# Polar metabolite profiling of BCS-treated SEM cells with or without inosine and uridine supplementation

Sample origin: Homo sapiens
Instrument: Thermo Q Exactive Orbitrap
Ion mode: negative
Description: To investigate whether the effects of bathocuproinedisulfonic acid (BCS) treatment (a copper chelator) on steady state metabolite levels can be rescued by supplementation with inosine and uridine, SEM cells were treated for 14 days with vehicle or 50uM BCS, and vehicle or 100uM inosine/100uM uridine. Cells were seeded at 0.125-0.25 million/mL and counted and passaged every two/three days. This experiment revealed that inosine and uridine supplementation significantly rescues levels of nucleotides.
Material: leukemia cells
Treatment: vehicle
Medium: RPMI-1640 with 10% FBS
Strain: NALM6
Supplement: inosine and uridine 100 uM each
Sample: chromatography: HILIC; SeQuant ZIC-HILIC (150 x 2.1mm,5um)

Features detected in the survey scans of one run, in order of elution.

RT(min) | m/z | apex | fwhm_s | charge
11.17 | 335.062 | 2.0e5 | 67 | -
11.17 | 380.544 | 1.8e5 | 14 | -
11.17 | 365.054 | 1.3e5 | 32 | -
11.17 | 538.086 | 1.2e5 | 12 | -
11.17 | 173.027 | 1.0e5 | 20 | -
11.17 | 562.948 | 1.0e5 | 15 | -
11.17 | 208.938 | 8.7e4 | 11 | -
11.17 | 289.949 | 8.7e4 | 13 | -
11.17 | 521.020 | 8.0e4 | 7 | -
11.17 | 395.083 | 7.2e4 | 9 | -
11.17 | 115.078 | 7.1e4 | 14 | -
11.19 | 438.057 | 1.4e5 | 12 | -
11.19 | 284.041 | 9.4e4 | 12 | -
11.19 | 118.006 | 7.0e4 | 16 | -
11.19 | 139.016 | 5.4e4 | 7 | -
11.21 | 261.073 | 3.0e5 | 14 | -
11.21 | 231.051 | 1.0e5 | 18 | -
11.21 | 154.982 | 7.3e4 | 23 | -
11.21 | 372.983 | 6.7e4 | 8 | -
11.21 | 353.053 | 6.3e4 | 12 | -
11.23 | 247.057 | 1.4e5 | 12 | -
11.23 | 306.998 | 1.3e5 | 35 | -
11.23 | 384.989 | 1.1e5 | 19 | -
11.23 | 278.999 | 9.9e4 | 38 | -
11.23 | 555.066 | 8.0e4 | 14 | -
11.23 | 263.976 | 7.6e4 | 14 | -
11.23 | 136.005 | 7.2e4 | 16 | -
11.23 | 229.047 | 5.8e4 | 7 | -
11.25 | 304.982 | 1.6e6 | 15 | 1
11.25 | 175.018 | 1.7e5 | 51 | -
11.25 | 421.007 | 1.5e5 | 14 | -
11.25 | 509.059 | 1.4e5 | 21 | -
11.25 | 264.942 | 8.3e4 | 9 | -
11.25 | 124.005 | 6.7e4 | 20 | -
11.25 | 397.042 | 5.7e4 | 7 | -
11.25 | 145.052 | 5.1e4 | 8 | -
11.27 | 293.051 | 6.4e5 | 21 | -
11.27 | 118.943 | 2.1e5 | 47 | -
11.27 | 216.910 | 2.0e5 | 12 | -
11.27 | 441.033 | 1.2e5 | 18 | -
11.27 | 187.026 | 1.0e5 | 48 | -
11.27 | 322.078 | 7.3e4 | 11 | -
11.29 | 272.041 | 9.4e5 | 14 | 1
11.29 | 217.036 | 6.9e5 | 19 | 1
11.29 | 492.932 | 5.9e5 | 32 | -
11.29 | 275.018 | 4.0e5 | 15 | -
11.29 | 138.972 | 3.6e5 | 14 | -
11.29 | 302.966 | 2.7e5 | 14 | -
11.29 | 391.020 | 1.9e5 | 13 | -
11.29 | 235.010 | 1.6e5 | 22 | -
11.29 | 440.085 | 1.0e5 | 14 | -
11.29 | 181.027 | 7.8e4 | 11 | -
11.29 | 272.919 | 7.2e4 | 6 | -
11.29 | 431.026 | 7.1e4 | 18 | -
11.29 | 529.956 | 6.1e4 | 18 | -
11.31 | 439.018 | 2.3e5 | 33 | -
11.31 | 98.956 | 2.0e5 | 34 | -
11.31 | 493.064 | 1.4e5 | 20 | -
11.31 | 438.033 | 9.0e4 | 8 | -
11.31 | 320.977 | 7.6e4 | 14 | -
11.33 | 186.005 | 1.2e6 | 21 | 1
11.33 | 231.015 | 2.4e5 | 16 | -
11.33 | 174.938 | 1.0e5 | 36 | -
11.33 | 494.928 | 8.7e4 | 29 | -
11.33 | 320.080 | 5.1e4 | 8 | -
11.35 | 194.928 | 1.2e6 | 14 | -
11.35 | 87.009 | 9.5e5 | 12 | -
11.35 | 594.926 | 2.3e5 | 14 | -
11.35 | 362.084 | 1.3e5 | 16 | -
11.35 | 465.069 | 1.2e5 | 65 | -
11.35 | 144.031 | 9.1e4 | 18 | -
11.35 | 212.998 | 9.0e4 | 9 | -
11.35 | 390.048 | 8.0e4 | 44 | -
11.35 | 229.987 | 7.7e4 | 19 | -
11.35 | 549.054 | 6.9e4 | 15 | -
11.35 | 405.012 | 6.9e4 | 12 | -
11.35 | 449.038 | 6.4e4 | 13 | -
11.37 | 513.090 | 6.4e5 | 18 | 1
11.37 | 442.017 | 4.1e5 | 16 | -
11.37 | 602.899 | 1.7e5 | 13 | -
11.37 | 137.037 | 1.3e5 | 25 | -
11.37 | 494.447 | 1.3e5 | 11 | 2
11.37 | 196.924 | 1.1e5 | 16 | -
11.37 | 191.037 | 8.8e4 | 7 | -
11.37 | 504.067 | 7.7e4 | 25 | -
11.37 | 294.055 | 7.6e4 | 22 | -
11.37 | 432.022 | 7.2e4 | 13 | -
11.37 | 416.998 | 5.9e4 | 7 | -
11.37 | 200.057 | 5.8e4 | 13 | -
11.37 | 166.052 | 5.1e4 | 14 | -
11.39 | 365.036 | 1.4e6 | 16 | 1
11.39 | 142.016 | 6.1e5 | 18 | -
11.39 | 375.038 | 4.4e5 | 24 | -
11.39 | 411.047 | 3.1e5 | 26 | -
11.39 | 567.065 | 1.5e5 | 15 | -
11.39 | 350.041 | 1.3e5 | 18 | -
11.39 | 216.020 | 1.1e5 | 31 | -
11.39 | 364.029 | 1.1e5 | 16 | -
11.39 | 394.938 | 9.6e4 | 13 | -
11.39 | 557.081 | 8.8e4 | 35 | -
11.39 | 510.078 | 7.0e4 | 24 | -
11.39 | 714.971 | 6.6e4 | 11 | -
11.39 | 407.013 | 5.9e4 | 8 | -
11.39 | 481.064 | 5.9e4 | 13 | -
11.41 | 390.036 | 1.4e6 | 26 | -
11.41 | 402.995 | 1.3e6 | 18 | 1
11.41 | 87.009 | 1.0e6 | 14 | -
11.41 | 463.003 | 8.0e5 | 15 | 1
11.41 | 212.990 | 7.4e5 | 16 | 1
11.41 | 78.959 | 3.6e5 | 22 | -
11.41 | 288.987 | 3.0e5 | 14 | -
11.41 | 293.997 | 2.9e5 | 21 | -
11.41 | 495.079 | 1.9e5 | 24 | -
11.41 | 158.926 | 1.7e5 | 20 | -
11.41 | 272.992 | 1.6e5 | 18 | -
11.41 | 564.952 | 1.3e5 | 15 | -
11.41 | 191.032 | 1.2e5 | 20 | -
11.41 | 585.076 | 1.2e5 | 16 | -
11.41 | 269.950 | 1.2e5 | 14 | -
11.41 | 988.908 | 1.2e5 | 13 | -
11.41 | 191.091 | 1.1e5 | 16 | -
11.41 | 139.024 | 9.0e4 | 32 | -
11.41 | 326.188 | 8.0e4 | 18 | -
11.41 | 260.860 | 7.3e4 | 14 | -
11.41 | 281.972 | 6.5e4 | 13 | -
11.43 | 128.037 | 1.5e6 | 38 | -
11.43 | 294.993 | 1.2e6 | 21 | 1
11.43 | 125.026 | 5.8e5 | 22 | -
11.43 | 392.903 | 3.6e5 | 18 | 1
11.43 | 305.063 | 1.8e5 | 15 | -
11.43 | 526.911 | 1.8e5 | 16 | -
11.43 | 512.094 | 1.7e5 | 19 | -
11.43 | 449.074 | 1.4e5 | 28 | -
11.43 | 323.029 | 1.3e5 | 19 | -
11.43 | 696.961 | 1.2e5 | 9 | -
11.43 | 431.014 | 1.1e5 | 25 | -
11.43 | 246.939 | 9.9e4 | 5 | -
11.43 | 533.059 | 9.3e4 | 16 | -
11.43 | 231.000 | 9.1e4 | 14 | -
11.43 | 416.028 | 9.1e4 | 13 | -
11.43 | 435.008 | 7.7e4 | 13 | -
11.43 | 441.069 | 7.6e4 | 11 | -
11.43 | 171.104 | 7.4e4 | 12 | -
11.43 | 319.989 | 7.1e4 | 7 | -
11.45 | 124.018 | 1.3e6 | 15 | 1
11.45 | 99.009 | 8.9e5 | 26 | -
11.45 | 112.989 | 4.5e5 | 9 | -
11.45 | 493.947 | 3.1e5 | 11 | -
11.45 | 126.990 | 1.6e5 | 12 | -
11.45 | 242.013 | 1.2e5 | 41 | -
11.45 | 270.992 | 1.2e5 | 33 | -
11.45 | 423.058 | 9.8e4 | 21 | -
11.45 | 507.932 | 9.3e4 | 13 | -
11.45 | 336.327 | 8.7e4 | 19 | -
11.45 | 213.002 | 7.6e4 | 11 | -
11.45 | 376.041 | 7.6e4 | 16 | -
11.45 | 562.984 | 5.2e4 | 13 | -
11.47 | 123.010 | 5.4e5 | 19 | -
11.47 | 372.971 | 4.0e5 | 21 | -
11.47 | 90.971 | 8.6e4 | 29 | -
11.47 | 288.975 | 7.9e4 | 14 | -
11.49 | 333.046 | 9.9e5 | 31 | -
11.49 | 244.046 | 2.6e5 | 15 | -
11.49 | 437.924 | 1.1e5 | 18 | -
11.49 | 582.980 | 7.5e4 | 18 | -
11.49 | 365.994 | 5.8e4 | 20 | -
11.51 | 422.026 | 8.9e5 | 5 | -
11.51 | 252.960 | 4.0e5 | 14 | -
11.51 | 415.956 | 2.5e5 | 19 | -
11.51 | 112.014 | 2.4e5 | 24 | -
11.51 | 290.968 | 1.0e5 | 15 | -
11.51 | 229.036 | 9.7e4 | 32 | -
11.51 | 284.267 | 9.5e4 | 31 | -
11.51 | 565.049 | 8.3e4 | 31 | -
11.51 | 414.971 | 8.3e4 | 22 | -
11.51 | 135.058 | 8.2e4 | 8 | -
11.51 | 237.125 | 7.7e4 | 13 | -
11.51 | 236.998 | 6.3e4 | 18 | -
11.53 | 351.057 | 1.7e5 | 13 | -
11.53 | 131.000 | 1.4e5 | 39 | -
11.53 | 331.031 | 1.0e5 | 21 | -
11.53 | 371.975 | 9.6e4 | 25 | -
11.53 | 261.025 | 9.4e4 | 22 | -
11.53 | 461.074 | 8.6e4 | 12 | -
11.53 | 125.037 | 6.4e4 | 19 | -
11.53 | 85.004 | 6.3e4 | 9 | -
11.55 | 537.053 | 2.3e5 | 19 | -
11.55 | 233.031 | 1.6e5 | 36 | -
11.55 | 277.020 | 9.2e4 | 21 | -
11.57 | 161.037 | 7.8e4 | 20 | -
11.57 | 189.041 | 7.5e4 | 15 | -
11.57 | 294.179 | 7.2e4 | 18 | -
11.57 | 213.991 | 5.7e4 | 8 | -
11.59 | 310.988 | 1.8e5 | 15 | -
11.59 | 168.992 | 1.6e5 | 28 | -
11.59 | 360.971 | 1.3e5 | 14 | -
11.59 | 164.029 | 1.0e5 | 16 | -
11.59 | 388.966 | 5.9e4 | 11 | -
11.61 | 453.088 | 3.8e5 | 82 | 1
11.61 | 157.015 | 1.9e5 | 33 | -
11.61 | 374.041 | 1.2e5 | 25 | -
11.61 | 163.075 | 1.1e5 | 87 | -
11.61 | 287.041 | 7.8e4 | 22 | -
11.63 | 112.989 | 4.7e5 | 9 | -
11.63 | 96.977 | 1.7e5 | 97 | -
11.63 | 181.015 | 8.3e4 | 15 | -
11.63 | 274.002 | 7.3e4 | 15 | -
11.63 | 284.041 | 5.7e4 | 12 | -
11.65 | 124.000 | 1.2e6 | 25 | -
11.65 | 604.070 | 4.2e5 | 14 | 1
11.65 | 201.041 | 4.1e5 | 15 | -
11.65 | 277.056 | 4.0e5 | 24 | -
11.65 | 337.058 | 2.8e5 | 24 | -
11.65 | 137.037 | 1.5e5 | 21 | -
11.65 | 205.036 | 8.0e4 | 12 | -
11.65 | 262.057 | 6.2e4 | 11 | -
11.65 | 145.052 | 5.1e4 | 7 | -
11.66 | 321.046 | 3.6e5 | 16 | -
11.66 | 199.008 | 2.4e5 | 53 | -
11.66 | 295.885 | 2.4e5 | 27 | -
11.66 | 307.031 | 1.7e5 | 19 | -
11.66 | 291.053 | 1.1e5 | 19 | -
11.66 | 146.019 | 9.2e4 | 21 | -
11.66 | 493.935 | 8.5e4 | 7 | -
11.66 | 93.035 | 7.2e4 | 35 | -
11.66 | 261.061 | 7.1e4 | 26 | -
11.66 | 119.036 | 6.4e4 | 21 | -
11.66 | 171.031 | 6.2e4 | 14 | -
11.66 | 99.020 | 6.0e4 | 11 | -
11.68 | 106.997 | 9.0e5 | 11 | -
11.68 | 319.048 | 2.4e5 | 22 | -
11.68 | 297.883 | 1.3e5 | 32 | -
11.68 | 456.993 | 1.1e5 | 13 | -
11.68 | 118.006 | 7.2e4 | 11 | -
11.68 | 301.531 | 6.7e4 | 11 | -
11.68 | 306.976 | 6.4e4 | 18 | -
11.70 | 198.955 | 1.0e5 | 41 | -
11.70 | 239.020 | 9.1e4 | 8 | -
11.70 | 129.057 | 7.0e4 | 13 | -
11.70 | 411.060 | 6.9e4 | 11 | -
11.70 | 143.036 | 5.2e4 | 14 | -
11.72 | 344.977 | 1.7e6 | 14 | 1
11.72 | 421.062 | 7.6e5 | 16 | 1
11.72 | 189.005 | 1.5e5 | 14 | -
11.72 | 233.155 | 9.1e4 | 31 | -
11.72 | 188.026 | 6.1e4 | 7 | -
11.72 | 193.036 | 5.4e4 | 8 | -
11.74 | 247.010 | 1.5e6 | 19 | -
11.74 | 359.026 | 4.9e5 | 19 | -
11.74 | 559.097 | 3.8e5 | 19 | 1
11.74 | 365.043 | 2.9e5 | 11 | -
11.74 | 449.057 | 1.3e5 | 18 | -
11.74 | 566.081 | 1.2e5 | 16 | -
11.74 | 318.047 | 1.1e5 | 14 | -
11.74 | 259.977 | 1.1e5 | 27 | -
11.74 | 483.080 | 1.1e5 | 31 | -
11.74 | 321.001 | 1.0e5 | 42 | -
11.74 | 558.100 | 8.9e4 | 8 | -
11.74 | 367.069 | 7.3e4 | 8 | -
11.74 | 130.089 | 7.3e4 | 14 | -
11.76 | 423.022 | 1.8e6 | 5 | -
11.76 | 337.041 | 1.6e6 | 16 | 1
11.76 | 151.995 | 9.5e5 | 7 | -
11.76 | 503.945 | 7.8e5 | 19 | 1
11.76 | 263.041 | 2.8e5 | 31 | -
11.76 | 297.082 | 1.6e5 | 15 | -
11.76 | 235.027 | 1.4e5 | 8 | -
11.76 | 257.030 | 1.1e5 | 21 | -
11.76 | 185.113 | 9.7e4 | 65 | -
11.76 | 246.002 | 9.6e4 | 11 | -
11.76 | 135.021 | 8.2e4 | 13 | -
11.78 | 251.470 | 1.4e6 | 16 | 2
11.78 | 189.022 | 2.6e5 | 29 | -
11.78 | 368.966 | 1.1e5 | 19 | -
11.78 | 171.104 | 1.1e5 | 8 | -
11.78 | 116.961 | 8.6e4 | 7 | -
11.80 | 482.979 | 4.9e5 | 16 | -
11.80 | 402.011 | 3.4e5 | 18 | -
11.80 | 172.959 | 2.2e5 | 41 | -
11.80 | 237.025 | 1.2e5 | 15 | -
11.80 | 563.000 | 1.1e5 | 8 | -
11.80 | 384.056 | 9.9e4 | 12 | -
11.80 | 94.993 | 9.7e4 | 28 | -
11.82 | 484.025 | 2.8e5 | 11 | -
11.82 | 123.995 | 2.4e5 | 7 | -
11.82 | 385.062 | 2.2e5 | 16 | -
11.84 | 127.005 | 1.4e6 | 46 | -
11.84 | 458.902 | 1.3e6 | 33 | -
11.84 | 87.009 | 9.5e5 | 33 | -
11.84 | 99.009 | 8.9e5 | 11 | -
11.84 | 83.014 | 5.1e5 | 21 | -
11.84 | 485.021 | 4.7e5 | 14 | 1
11.84 | 131.036 | 1.9e5 | 31 | -
11.84 | 98.967 | 1.7e5 | 67 | -
11.84 | 111.996 | 1.2e5 | 7 | -
11.86 | 156.002 | 4.5e5 | 18 | -
11.86 | 197.956 | 3.4e5 | 9 | -
11.86 | 291.036 | 3.2e5 | 41 | -
11.86 | 114.021 | 1.7e5 | 11 | -
11.88 | 168.985 | 8.9e5 | 24 | -
11.88 | 94.996 | 2.5e5 | 8 | -
11.88 | 87.007 | 1.9e5 | 20 | -
11.88 | 389.017 | 1.8e5 | 20 | -
11.88 | 82.996 | 1.1e5 | 19 | -
11.90 | 156.997 | 4.6e5 | 16 | -
11.90 | 154.048 | 4.1e5 | 11 | -
11.90 | 511.074 | 3.5e5 | 14 | -
11.90 | 110.001 | 2.8e5 | 13 | -
11.90 | 154.967 | 2.3e5 | 14 | -
11.90 | 154.011 | 1.9e5 | 9 | -
11.90 | 568.982 | 1.4e5 | 14 | -
11.90 | 183.013 | 1.4e5 | 13 | -
11.90 | 156.005 | 1.2e5 | 19 | -
11.92 | 85.029 | 1.6e6 | 16 | -
11.92 | 167.990 | 4.5e5 | 22 | -
11.92 | 98.490 | 4.0e5 | 14 | -
11.92 | 153.946 | 3.7e5 | 12 | -
11.92 | 154.006 | 3.5e5 | 16 | -
11.92 | 345.027 | 2.8e5 | 13 | -
11.92 | 394.951 | 2.0e5 | 5 | -
11.92 | 153.986 | 1.9e5 | 14 | -
11.94 | 107.992 | 6.7e5 | 14 | -
11.94 | 418.962 | 3.1e5 | 15 | -
11.94 | 247.046 | 2.3e5 | 19 | -
11.94 | 123.988 | 1.4e5 | 22 | -
11.94 | 164.019 | 1.4e5 | 12 | -
11.96 | 339.057 | 1.5e6 | 13 | 1
11.96 | 136.995 | 1.5e6 | 18 | -
11.96 | 319.031 | 1.4e6 | 15 | 1
11.96 | 99.009 | 9.8e5 | 19 | -
11.96 | 219.969 | 8.1e5 | 18 | -
11.96 | 138.987 | 7.1e5 | 21 | -
11.96 | 139.995 | 6.0e5 | 13 | -
11.96 | 200.995 | 3.0e5 | 16 | -
11.96 | 349.041 | 2.7e5 | 15 | -
11.96 | 73.029 | 2.6e5 | 18 | -
11.96 | 357.027 | 2.5e5 | 14 | -
11.96 | 219.015 | 1.9e5 | 13 | -
11.96 | 257.030 | 1.7e5 | 14 | -
11.96 | 197.003 | 1.3e5 | 44 | -
11.96 | 171.140 | 1.3e5 | 20 | -
11.96 | 75.023 | 1.2e5 | 7 | -
11.98 | 128.037 | 1.5e6 | 40 | -
11.98 | 135.987 | 9.9e5 | 18 | -
11.98 | 197.972 | 8.6e5 | 15 | -
11.98 | 125.008 | 6.3e5 | 11 | -
11.98 | 460.900 | 5.9e5 | 33 | -
11.98 | 197.966 | 4.0e5 | 9 | -
11.98 | 373.022 | 2.9e5 | 18 | -
11.98 | 288.036 | 2.6e5 | 12 | -
11.98 | 96.004 | 2.3e5 | 14 | -
11.98 | 317.936 | 2.1e5 | 13 | -
11.98 | 462.060 | 1.8e5 | 14 | -
11.98 | 236.998 | 1.5e5 | 21 | -
12.00 | 197.975 | 1.4e6 | 19 | -
12.00 | 259.046 | 5.9e5 | 18 | -
12.00 | 198.017 | 4.6e5 | 15 | -
12.00 | 267.072 | 4.0e5 | 15 | -
12.00 | 420.047 | 3.0e5 | 9 | -
12.00 | 378.048 | 2.1e5 | 25 | -
12.00 | 124.988 | 1.1e5 | 13 | -
12.02 | 153.992 | 7.0e5 | 19 | -
12.02 | 126.987 | 2.0e5 | 18 | -
12.02 | 233.030 | 1.9e5 | 14 | -
12.02 | 154.050 | 1.7e5 | 11 | -
12.02 | 131.000 | 1.6e5 | 9 | -
12.02 | 417.048 | 1.4e5 | 12 | -
12.02 | 177.041 | 1.3e5 | 18 | -
12.02 | 95.014 | 9.5e4 | 14 | -
12.04 | 461.057 | 9.4e5 | 15 | -
12.04 | 421.043 | 7.7e5 | 15 | -
12.04 | 177.031 | 2.8e5 | 20 | -
12.04 | 109.008 | 2.4e5 | 18 | -
12.04 | 502.877 | 2.3e5 | 8 | -
12.04 | 219.052 | 1.7e5 | 12 | -
12.04 | 114.021 | 1.3e5 | 8 | -
12.04 | 287.041 | 1.3e5 | 22 | -
12.06 | 153.993 | 4.4e5 | 9 | -
12.06 | 307.030 | 3.5e5 | 15 | -
12.06 | 197.959 | 2.9e5 | 8 | -
12.06 | 449.057 | 2.3e5 | 17 | -
12.06 | 477.069 | 2.1e5 | 12 | -
12.06 | 141.021 | 1.9e5 | 19 | -
12.06 | 504.877 | 1.8e5 | 9 | -
12.06 | 111.021 | 1.1e5 | 9 | -
12.06 | 242.013 | 1.1e5 | 9 | -
12.08 | 459.905 | 2.1e5 | 25 | -
12.08 | 154.982 | 1.4e5 | 18 | -
12.10 | 115.078 | 1.1e5 | 11 | -
12.10 | 163.075 | 1.0e5 | 58 | -
12.12 | 198.064 | 7.1e5 | 7 | -
12.12 | 273.025 | 2.5e5 | 29 | -
12.12 | 527.957 | 1.8e5 | 32 | -
12.12 | 201.041 | 1.4e5 | 18 | -
12.12 | 205.160 | 9.4e4 | 65 | -
12.12 | 198.021 | 9.3e4 | 12 | -
12.12 | 521.059 | 9.0e4 | 8 | -
12.14 | 383.046 | 4.3e5 | 20 | -
12.14 | 277.056 | 1.9e5 | 47 | -
12.14 | 238.979 | 1.1e5 | 11 | -
